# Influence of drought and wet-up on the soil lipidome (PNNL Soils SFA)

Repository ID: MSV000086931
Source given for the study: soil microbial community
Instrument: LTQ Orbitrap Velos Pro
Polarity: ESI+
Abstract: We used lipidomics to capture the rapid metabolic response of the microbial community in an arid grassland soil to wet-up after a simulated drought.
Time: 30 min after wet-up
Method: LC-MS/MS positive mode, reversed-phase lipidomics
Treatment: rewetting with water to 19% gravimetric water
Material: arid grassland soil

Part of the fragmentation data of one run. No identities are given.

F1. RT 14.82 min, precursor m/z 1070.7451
201.1228 Th, 29
296.1972 Th, 19
314.2066 Th, 17
382.3682 Th, 31
397.2433 Th, 23
410.3624 Th, 19
479.3850 Th, 66
564.4732 Th, 51
592.4692 Th, 25
615.3887 Th, 18
625.3679 Th, 44
643.3781 Th, 68
1011.6476 Th, 76
1070.7363 Th, 100

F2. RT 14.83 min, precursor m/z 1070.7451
592.4995 Th, 4
625.4115 Th, 3
629.5093 Th, 5
643.4572 Th, 39
647.4196 Th, 13
661.4452 Th, 100
679.4576 Th, 3
905.7448 Th, 5
1011.7992 Th, 6
1052.7858 Th, 36

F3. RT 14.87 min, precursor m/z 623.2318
345.2080 Th, 7
381.2725 Th, 7
399.3029 Th, 5
511.2143 Th, 7
554.4457 Th, 6
555.4499 Th, 11
565.4448 Th, 20
567.4000 Th, 36
587.6075 Th, 9
591.5742 Th, 5
595.4464 Th, 4
604.5883 Th, 33
605.4892 Th, 100
606.4551 Th, 6

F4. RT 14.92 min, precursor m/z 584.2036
237.0787 Th, 100
238.0793 Th, 31
239.0756 Th, 58
311.0972 Th, 5
313.0944 Th, 7

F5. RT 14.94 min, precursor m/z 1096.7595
592.4276 Th, 4
625.4331 Th, 5
643.4011 Th, 41
661.4083 Th, 100
931.8071 Th, 3
1078.8011 Th, 24

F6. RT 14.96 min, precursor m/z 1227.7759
438.2661 Th, 6
536.3401 Th, 9
692.4486 Th, 7
713.4575 Th, 16
826.4741 Th, 48
839.6840 Th, 19
861.5908 Th, 8
951.5644 Th, 7
952.6288 Th, 73
1071.7721 Th, 4
1099.0896 Th, 19
1099.7913 Th, 100
1196.0771 Th, 4
1209.8611 Th, 24

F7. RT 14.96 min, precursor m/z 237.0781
73.0414 Th, 7
96.8951 Th, 14
121.0215 Th, 4
153.1473 Th, 6
167.1136 Th, 7
177.0898 Th, 6
178.1666 Th, 6
193.1902 Th, 16
195.0473 Th, 19
201.2147 Th, 41
207.0843 Th, 14
219.1358 Th, 100

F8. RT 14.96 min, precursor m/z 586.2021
237.0448 Th, 8
238.0184 Th, 6
239.0250 Th, 14
240.0199 Th, 5
241.0291 Th, 3
536.2412 Th, 8
537.1664 Th, 100
567.5242 Th, 10
568.5137 Th, 9

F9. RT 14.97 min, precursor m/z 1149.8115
609.4907 Th, 15
610.5651 Th, 9
627.5077 Th, 20
628.4998 Th, 13
959.5764 Th, 5
1011.6251 Th, 6
1023.7092 Th, 5
1081.7319 Th, 9
1091.7360 Th, 9
1093.8618 Th, 5
1114.0839 Th, 7
1117.8297 Th, 13
1131.2279 Th, 11
1131.9047 Th, 100

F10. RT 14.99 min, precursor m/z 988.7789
111.0436 Th, 1
115.0749 Th, 1
143.0699 Th, 2
988.7755 Th, 100

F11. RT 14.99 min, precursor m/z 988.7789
970.9103 Th, 100

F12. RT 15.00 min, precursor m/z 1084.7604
643.4744 Th, 28
647.5820 Th, 5
657.3900 Th, 20
661.4604 Th, 100
671.5482 Th, 5
675.4952 Th, 47
689.4853 Th, 13
1048.8164 Th, 5
1052.6893 Th, 3
1066.8446 Th, 55
